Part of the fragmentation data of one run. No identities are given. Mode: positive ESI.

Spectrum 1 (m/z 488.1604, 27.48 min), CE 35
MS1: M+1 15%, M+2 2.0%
Mz=471.1362, height=9
Mz=425.9028, height=100
Mz=424.8282, height=43
Mz=408.0333, height=51
Mz=407.0449, height=34
Mz=390.0408, height=25
Mz=389.0418, height=13
Mz=342.2414, height=23
Mz=341.0377, height=13
Mz=277.9876, height=36
Mz=276.8592, height=40
Mz=249.0609, height=11
Mz=232.0169, height=16
Mz=230.9328, height=28

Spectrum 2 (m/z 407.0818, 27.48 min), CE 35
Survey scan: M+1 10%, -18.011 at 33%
Mz=389.1870, height=29
Mz=388.2724, height=5
Mz=371.0078, height=7
Mz=363.1859, height=4
Mz=361.2523, height=5
Mz=285.0241, height=7
Mz=273.0927, height=17
Mz=260.1674, height=100
Mz=231.0009, height=9
Mz=165.0324, height=22
Mz=137.1062, height=5
Mz=126.9750, height=9

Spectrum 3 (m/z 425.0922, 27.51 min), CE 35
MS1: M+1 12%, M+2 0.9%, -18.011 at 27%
Mz=408.1233, height=6
Mz=407.1304, height=59
Mz=406.4032, height=8
Mz=401.3834, height=5
Mz=389.0382, height=20
Mz=379.3842, height=34
Mz=378.7035, height=27
Mz=310.1883, height=27
Mz=307.0352, height=10
Mz=277.0497, height=11
Mz=261.0422, height=9
Mz=248.9704, height=12
Mz=231.0018, height=9
Mz=213.0998, height=100

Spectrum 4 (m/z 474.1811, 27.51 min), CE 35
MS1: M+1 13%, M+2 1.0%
Mz=456.4952, height=11
Mz=455.3354, height=8
Mz=411.0182, height=100
Mz=410.3850, height=10
Mz=392.9945, height=38
Mz=374.9087, height=21
Mz=356.0682, height=8
Mz=342.2311, height=5
Mz=249.0151, height=5
Mz=230.9265, height=7

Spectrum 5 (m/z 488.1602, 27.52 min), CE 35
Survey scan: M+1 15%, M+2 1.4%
Mz=425.9910, height=79
Mz=425.0214, height=100
Mz=424.2796, height=15
Mz=408.0230, height=45
Mz=406.9674, height=46
Mz=390.0197, height=25
Mz=388.8995, height=18
Mz=341.1287, height=12
Mz=277.9675, height=35
Mz=276.9102, height=51
Mz=249.8611, height=14
Mz=248.9012, height=24
Mz=232.0057, height=22
Mz=230.9394, height=37

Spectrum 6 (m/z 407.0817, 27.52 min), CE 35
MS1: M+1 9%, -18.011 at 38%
Mz=388.9541, height=36
Mz=371.0882, height=13
Mz=272.9667, height=25
Mz=260.2029, height=100
Mz=230.9777, height=6
Mz=165.0371, height=14
Mz=126.8630, height=16

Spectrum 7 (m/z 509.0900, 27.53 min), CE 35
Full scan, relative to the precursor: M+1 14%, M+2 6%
Mz=491.1764, height=4
Mz=465.2455, height=53
Mz=423.1597, height=11
Mz=391.0609, height=6
Mz=333.1259, height=100
Mz=289.1387, height=24

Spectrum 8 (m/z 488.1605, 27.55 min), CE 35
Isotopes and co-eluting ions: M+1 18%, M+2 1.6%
Mz=425.9730, height=92
Mz=424.9198, height=100
Mz=407.9831, height=65
Mz=406.8154, height=48
Mz=390.0910, height=25
Mz=388.9630, height=18
Mz=341.2946, height=9
Mz=303.9125, height=9
Mz=302.9294, height=7
Mz=278.0140, height=35
Mz=276.9082, height=49
Mz=248.8552, height=20
Mz=232.0139, height=15
Mz=230.8908, height=34

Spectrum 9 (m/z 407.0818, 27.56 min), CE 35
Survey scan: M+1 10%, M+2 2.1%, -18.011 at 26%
Mz=389.2139, height=21
Mz=377.0442, height=5
Mz=371.1112, height=7
Mz=318.2440, height=5
Mz=285.0355, height=5
Mz=273.0879, height=18
Mz=260.1875, height=100
Mz=231.0563, height=5
Mz=165.0933, height=10
Mz=126.9277, height=11

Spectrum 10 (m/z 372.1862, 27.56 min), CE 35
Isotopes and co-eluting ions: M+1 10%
Mz=361.2462, height=5
Mz=354.8509, height=65
Mz=354.0537, height=29
Mz=340.0340, height=12
Mz=327.0766, height=5
Mz=309.1476, height=12
Mz=294.9469, height=100
Mz=258.7609, height=17
Mz=222.9866, height=29
Mz=210.0714, height=5
Mz=193.0516, height=6

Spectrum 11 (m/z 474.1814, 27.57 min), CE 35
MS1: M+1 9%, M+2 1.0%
Mz=456.2455, height=6
Mz=410.8764, height=100
Mz=392.9702, height=50
Mz=374.8467, height=13
Mz=356.0314, height=9
Mz=247.1374, height=4
Mz=231.0332, height=6

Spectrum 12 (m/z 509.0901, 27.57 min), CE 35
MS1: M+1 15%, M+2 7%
Mz=491.1606, height=4
Mz=465.2352, height=54
Mz=423.1796, height=16
Mz=391.1846, height=6
Mz=333.1183, height=100
Mz=289.0931, height=22

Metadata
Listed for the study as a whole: Petroselinum crispum, blank sample
Instrument: LTQ-FT (Thermo Fisher Scientific)
Run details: cultivar: Paramount; organism: Petroselinum crispum; tissue: root; treatment: cultivation shelf grown
Data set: LC-MS analysis of parsley
